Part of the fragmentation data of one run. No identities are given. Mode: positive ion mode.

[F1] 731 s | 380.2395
strong (>30%): 333.164 335.180 337.196 339.210 340.214 353.194 355.205 357.221 375.232
medium (5-30%): 153.044 179.059 281.121 338.196 356.209

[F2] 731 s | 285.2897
strong (>30%): 113.967 172.871 190.879 200.875 208.890 218.878 226.901
medium (5-30%): 93.072 156.871 163.155 191.879 192.879 228.869 236.887

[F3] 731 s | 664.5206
strong (>30%): 339.212 357.222 358.225 375.233
medium (5-30%): 188.020 337.200 338.204 340.217 353.190 355.211 359.227 376.235 393.244 622.055

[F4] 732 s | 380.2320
strong (>30%): 335.174 337.189 339.204 353.187 355.198 357.216 375.226
medium (5-30%): 141.002 165.038 174.995 179.055 271.105 338.192 358.222

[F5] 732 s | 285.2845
strong (>30%): 113.964 172.866 190.876 208.887 213.894 218.872 226.897 231.906 236.882
medium (5-30%): 156.868 200.872 210.886 228.866 228.899

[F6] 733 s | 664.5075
strong (>30%): 337.186 339.204 357.215 358.218 375.226
medium (5-30%): 113.979 142.009 170.007 338.194 340.208 355.203 374.241 376.227 622.046

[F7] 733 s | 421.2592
strong (>30%): 335.174 337.189 339.204 355.200 357.215 375.227
medium (5-30%): 174.993 336.176 340.207 353.185 356.205 358.218 376.229 393.237

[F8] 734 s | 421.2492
strong (>30%): 335.166 337.181 339.197 353.178 355.193 357.208 375.218
medium (5-30%): 174.989 336.171 340.200 356.196 358.212 359.212 376.225

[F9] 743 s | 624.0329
strong (>30%): 622.029
medium (5-30%): 477.988 540.005
weak (<5%): 289.942 331.952 393.969 413.974 415.971 455.986 475.993 541.008 558.016 624.034

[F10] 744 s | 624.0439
strong (>30%): 622.040
medium (5-30%): 540.015
weak (<5%): 393.977 413.985 415.979 455.994 476.002 477.996 558.026 624.046

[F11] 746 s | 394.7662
strong (>30%): 189.013 220.872 238.882 307.146 309.163 311.178 325.160 327.174 329.190 347.200
medium (5-30%): 236.886 256.896 328.180 330.194

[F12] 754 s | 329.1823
strong (>30%): 172.865 190.875 208.886 226.897 246.865 264.876
medium (5-30%): 189.879 200.872 201.868 202.876 218.873 224.901 244.868 282.887

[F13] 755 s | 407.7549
strong (>30%): 163.016 184.074 226.061 309.148 327.161 329.179 333.152 335.168 337.181 355.190 356.201 357.208
medium (5-30%): 188.009 310.156

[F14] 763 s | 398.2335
strong (>30%): 115.960 184.073 237.994 238.871 256.003 264.266
medium (5-30%): 133.970 196.926 210.878 220.864 256.134 256.884 370.248 395.965

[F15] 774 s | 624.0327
strong (>30%): 622.029
medium (5-30%): 540.005
weak (<5%): 331.954 393.971 413.976 455.984 475.992 477.989 541.009 558.013 624.030

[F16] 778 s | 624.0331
strong (>30%): 622.028
medium (5-30%): 540.005
weak (<5%): 393.970 413.976 415.970 455.985 475.993 477.989 558.017 624.031

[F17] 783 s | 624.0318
strong (>30%): 622.028
medium (5-30%): 477.989 540.004
weak (<5%): 393.968 413.976 455.986 475.995 558.016 624.036

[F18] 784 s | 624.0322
strong (>30%): 622.029
medium (5-30%): 477.989 540.005 558.015
weak (<5%): 331.954 351.960 393.969 413.975 415.971 455.987 475.993 624.030

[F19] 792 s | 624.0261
strong (>30%): 622.023
medium (5-30%): 477.984 540.000
weak (<5%): 331.949 393.966 413.973 455.982 475.988 558.011 624.025

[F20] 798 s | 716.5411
strong (>30%): 575.518 576.520
medium (5-30%): 123.118 184.078 239.244 263.242 306.285 313.279 577.523
weak (<5%): 95.085 109.103 147.125 282.290 337.279

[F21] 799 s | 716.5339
strong (>30%): 575.513 576.515
medium (5-30%): 95.087 109.103 123.118 161.136 175.153 184.077 239.239 263.239 306.284 313.281 577.518
weak (<5%): 121.103

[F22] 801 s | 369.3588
strong (>30%): 133.104 135.119 147.119 161.135 369.358
medium (5-30%): 95.087 105.073 107.088 109.102 123.120 145.102 149.135 175.150 215.183

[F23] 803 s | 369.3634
strong (>30%): 105.073 109.105 133.105 135.121 147.121 149.137 161.137 175.154 369.362
medium (5-30%): 107.089 119.090 189.171 201.172 215.185

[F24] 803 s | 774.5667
strong (>30%): 385.285
medium (5-30%): 107.087 131.090 161.138 184.078 187.154 292.304 354.292 386.289 390.290 391.294 633.543
weak (<5%): 133.106 149.103

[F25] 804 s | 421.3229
strong (>30%): 149.026 355.206 421.322
medium (5-30%): 171.000 198.012 333.171 335.176 336.180 337.195 339.206 357.218 358.224 365.259 375.229

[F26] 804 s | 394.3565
strong (>30%): 394.356
medium (5-30%): 134.100
weak (<5%): 135.101 153.022 156.992 174.994 187.028 311.172 322.260 323.269 327.165 329.184 347.196 348.202

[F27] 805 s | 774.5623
strong (>30%): 385.282 386.287
medium (5-30%): 119.088 131.089 133.103 149.100 184.078 292.308 305.291 390.287 391.292 633.536
weak (<5%): 354.287 774.573

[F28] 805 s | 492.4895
strong (>30%): 264.273 318.799 336.814 363.799
medium (5-30%): 224.247 236.243 265.280 282.284 309.822 316.809 381.806 406.798 408.798 426.811

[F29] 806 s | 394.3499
strong (>30%): 394.350
medium (5-30%): 134.097
weak (<5%): 106.065 135.101 322.254 323.262 324.265

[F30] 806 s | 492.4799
strong (>30%): 236.238 264.270 290.798 316.800 318.795 336.806 381.802 408.792 426.804
medium (5-30%): 274.804 319.796 334.811 337.809 363.792

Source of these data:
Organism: Homo sapiens
Instrument: maXis
Method: aqueous extract, maXis
Material: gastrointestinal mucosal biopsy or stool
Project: Human dataset
Keywords: Human, Gastrointestinal tract
